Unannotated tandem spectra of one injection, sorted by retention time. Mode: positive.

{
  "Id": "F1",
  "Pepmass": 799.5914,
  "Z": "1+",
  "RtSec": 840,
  "mz": [60.0803,86.0957,87.0991,124.9990,184.0725,185.0758,186.0770],
  "rel": [47,191,52,99,1000,300,200]
}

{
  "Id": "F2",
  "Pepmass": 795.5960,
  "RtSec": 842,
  "mz": [86.0957,124.9990,146.9810,184.0725,185.0757,186.0770],
  "rel": [179,95,45,1000,215,134]
}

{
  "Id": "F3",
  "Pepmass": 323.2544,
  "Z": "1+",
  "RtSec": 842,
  "mz": [50.0123,56.9643,92.9853,164.0464,306.2050],
  "rel": [53,1000,71,56,161]
}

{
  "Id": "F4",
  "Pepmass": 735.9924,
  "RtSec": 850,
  "mz": [86.0957,124.9991,184.0726,185.0759],
  "rel": [104,57,1000,164]
}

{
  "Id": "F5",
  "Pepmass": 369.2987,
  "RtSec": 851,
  "mz": [55.0538,57.0331,57.0694,67.0537,69.0693,71.0850,81.0692,83.0849,85.1005,93.0692,95.0848,97.1005,105.0692,107.0848,109.1005,111.1161,119.0848,121.1004,123.1161,133.1005,135.1161,137.1317,147.1161,149.1317,161.1318,175.1476,215.1790,369.3001],
  "rel": [117,128,1000,151,177,675,331,203,380,54,440,180,44,69,280,79,45,70,114,61,133,46,200,72,165,71,47,663]
}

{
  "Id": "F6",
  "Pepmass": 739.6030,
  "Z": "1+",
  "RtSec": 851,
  "mz": [86.0958,124.9983,184.0723,185.0755,186.0768,187.0802,381.2964,399.2969],
  "rel": [74,47,394,168,191,65,1000,77]
}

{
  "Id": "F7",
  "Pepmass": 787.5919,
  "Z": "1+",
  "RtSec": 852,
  "mz": [86.0957,124.9990,184.0725,185.0758,186.0770],
  "rel": [156,77,1000,305,232]
}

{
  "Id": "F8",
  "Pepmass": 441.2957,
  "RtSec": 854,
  "mz": [86.0953,95.0851,148.9516,210.7925,315.1555,316.7645,331.2032,339.2191,345.2096,356.1376,441.2968],
  "rel": [55,71,44,56,126,50,52,58,111,48,1000]
}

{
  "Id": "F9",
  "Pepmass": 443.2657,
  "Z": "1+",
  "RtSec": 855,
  "mz": [298.2542,323.2267,341.1872,341.2348,355.2515,359.2454,373.2615,397.2624],
  "rel": [59,109,42,1000,132,488,101,44]
}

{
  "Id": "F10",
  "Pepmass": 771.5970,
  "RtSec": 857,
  "mz": [60.0803,86.0957,87.0990,124.9990,184.0725,185.0759,186.0770],
  "rel": [40,169,41,94,1000,291,220]
}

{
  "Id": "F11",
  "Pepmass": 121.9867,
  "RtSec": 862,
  "mz": [57.9343,59.9400,79.0536,107.9708],
  "rel": [1000,53,45,160]
}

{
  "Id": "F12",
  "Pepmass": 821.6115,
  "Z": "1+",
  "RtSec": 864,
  "mz": [60.0803,86.0957,87.0990,124.9990,184.0725,185.0758,186.0770],
  "rel": [44,208,49,106,1000,304,195]
}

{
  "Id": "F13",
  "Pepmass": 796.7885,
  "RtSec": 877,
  "mz": [60.0802,86.0957,124.9990,184.0725,185.0757,186.0771],
  "rel": [42,192,96,1000,233,91]
}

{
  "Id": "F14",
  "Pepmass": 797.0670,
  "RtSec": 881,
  "mz": [86.0957,124.9990,184.0725,185.0758,186.0771],
  "rel": [177,99,1000,249,109]
}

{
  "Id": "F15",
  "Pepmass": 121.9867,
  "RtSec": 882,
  "mz": [57.9343,59.9400,79.0536,107.9707],
  "rel": [1000,59,44,144]
}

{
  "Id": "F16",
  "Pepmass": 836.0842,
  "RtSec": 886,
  "mz": [86.0957,124.9990,184.0725,185.0758],
  "rel": [138,87,1000,142]
}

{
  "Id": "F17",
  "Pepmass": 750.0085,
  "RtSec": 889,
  "mz": [86.0956,89.0589,124.9989,184.0725,185.0757],
  "rel": [127,42,77,1000,173]
}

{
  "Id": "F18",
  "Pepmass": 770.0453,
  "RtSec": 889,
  "mz": [86.0957,124.9990,184.0725,185.0759],
  "rel": [135,76,1000,112]
}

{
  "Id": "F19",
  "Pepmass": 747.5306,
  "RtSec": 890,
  "mz": [86.0957,124.9990,184.0724,185.0757],
  "rel": [100,60,1000,141]
}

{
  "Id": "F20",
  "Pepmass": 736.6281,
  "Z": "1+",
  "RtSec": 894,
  "mz": [86.0956,87.0989,124.9990,184.0723,185.0756,186.0770,187.0796],
  "rel": [174,59,87,1000,421,339,40]
}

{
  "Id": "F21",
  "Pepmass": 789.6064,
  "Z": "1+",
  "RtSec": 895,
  "mz": [86.0957,87.0991,124.9991,184.0726,185.0758,186.0771],
  "rel": [169,45,91,1000,329,243]
}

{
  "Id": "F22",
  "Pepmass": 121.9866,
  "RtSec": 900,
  "mz": [57.9343,59.9400,79.0535,107.0723,107.9707],
  "rel": [1000,56,45,44,176]
}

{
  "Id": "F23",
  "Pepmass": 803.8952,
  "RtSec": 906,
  "mz": [51.9804,86.0957,87.0249,125.8522,184.0723,514.5960],
  "rel": [48,180,47,50,1000,48]
}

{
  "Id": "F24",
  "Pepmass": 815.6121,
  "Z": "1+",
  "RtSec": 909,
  "mz": [60.0803,86.0958,87.0993,124.9992,184.0723,185.0756,186.0769,187.0799,188.0805],
  "rel": [42,180,65,72,1000,301,340,135,40]
}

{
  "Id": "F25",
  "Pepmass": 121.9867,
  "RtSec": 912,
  "mz": [57.9343,59.9399,79.0534,94.0643,107.0720,107.9707],
  "rel": [1000,49,55,42,41,169]
}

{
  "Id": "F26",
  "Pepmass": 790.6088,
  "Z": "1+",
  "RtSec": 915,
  "mz": [60.0803,86.0956,87.0991,120.9653,124.9990,164.0075,184.0725,185.0758,186.0770,187.0802,649.5170],
  "rel": [44,202,59,266,87,279,1000,445,469,97,157]
}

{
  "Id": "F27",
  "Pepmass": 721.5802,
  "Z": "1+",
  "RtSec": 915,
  "mz": [66.9424,67.0027,86.0959,108.9546,124.9990,133.0569,184.0723,185.0757,186.0768,338.6738],
  "rel": [47,45,102,54,81,59,1000,316,170,52]
}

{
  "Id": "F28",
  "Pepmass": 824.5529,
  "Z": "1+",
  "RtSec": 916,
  "mz": [67.8939,70.9125,86.0956,118.9262,124.9986,153.9958,162.9545,184.0722,246.7841,537.5455],
  "rel": [44,47,382,43,59,44,443,1000,47,52]
}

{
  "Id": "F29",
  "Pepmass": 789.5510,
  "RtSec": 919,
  "mz": [60.0803,86.0957,87.0991,124.9990,184.0725,185.0758,186.0770],
  "rel": [40,157,52,96,1000,349,252]
}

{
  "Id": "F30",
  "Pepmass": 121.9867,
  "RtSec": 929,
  "mz": [57.9343,59.9400,107.9707],
  "rel": [1000,59,136]
}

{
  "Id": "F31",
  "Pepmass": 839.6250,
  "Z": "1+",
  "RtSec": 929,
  "mz": [86.0957,124.9990,184.0725,185.0757,186.0769],
  "rel": [157,75,1000,230,117]
}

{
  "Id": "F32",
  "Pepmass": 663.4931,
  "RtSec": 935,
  "mz": [57.0694,184.0722,327.0767,383.1393,439.2015,495.2639,551.3270,607.3892,663.4911],
  "rel": [199,105,218,488,694,1000,398,157,295]
}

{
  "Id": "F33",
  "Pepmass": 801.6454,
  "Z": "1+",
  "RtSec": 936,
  "mz": [86.0956,124.9990,146.9808,184.0725],
  "rel": [152,92,137,1000]
}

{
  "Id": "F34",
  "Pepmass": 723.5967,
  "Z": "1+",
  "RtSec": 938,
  "mz": [86.0957,87.0991,124.9991,184.0725,185.0757,186.0771],
  "rel": [145,50,76,1000,397,318]
}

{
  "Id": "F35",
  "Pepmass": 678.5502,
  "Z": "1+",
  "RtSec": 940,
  "mz": [86.0957,87.0991,124.9990,184.0725,185.0756,186.0770,187.0800],
  "rel": [168,49,83,1000,414,368,51]
}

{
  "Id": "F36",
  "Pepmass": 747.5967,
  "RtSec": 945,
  "mz": [86.0956,124.9989,184.0724,185.0756,186.0768],
  "rel": [132,76,1000,154,129]
}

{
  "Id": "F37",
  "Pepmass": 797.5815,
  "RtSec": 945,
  "mz": [86.0957,124.9990,146.9809,184.0725,185.0757],
  "rel": [134,70,46,1000,128]
}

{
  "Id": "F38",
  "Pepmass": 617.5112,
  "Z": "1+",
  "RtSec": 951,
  "mz": [55.0538,57.0694,67.0537,69.0693,79.0536,81.0692,83.0849,93.0691,95.0849,97.1005,105.0692,107.0849,109.1005,119.0847,121.1004,123.1161,131.0847,133.1004,135.1161,137.1319,145.1005,147.1162,149.1316,159.1160,161.1320,163.1477,177.1630,261.2213,289.2524,291.0782,339.2896,367.1090,525.4700,543.4759,599.5045,617.5146],
  "rel": [211,178,455,346,188,673,332,317,679,187,120,213,377,157,328,181,129,165,293,126,110,152,169,100,97,112,103,153,99,219,111,109,135,104,210,1000]
}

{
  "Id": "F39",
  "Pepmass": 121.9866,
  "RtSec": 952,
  "mz": [57.9343,59.9400,79.0535,107.0721,107.9707],
  "rel": [1000,63,59,43,169]
}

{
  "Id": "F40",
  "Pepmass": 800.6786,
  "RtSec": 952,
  "mz": [86.0957,104.1061,124.9989,146.9809,184.0725,185.0760,617.4539,800.6806],
  "rel": [292,44,88,226,1000,93,109,52]
}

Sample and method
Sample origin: Homo sapiens
Mass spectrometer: Orbitrap Fusion Lumos
Study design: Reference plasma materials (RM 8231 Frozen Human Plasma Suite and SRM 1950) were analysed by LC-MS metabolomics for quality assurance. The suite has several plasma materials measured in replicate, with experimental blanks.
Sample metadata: method: C18 HSS T3, positive mode; group: suite 2 material B; material: plasma (NIST RM 8231 suite); extract: cold ethanol protein precipitation
Study: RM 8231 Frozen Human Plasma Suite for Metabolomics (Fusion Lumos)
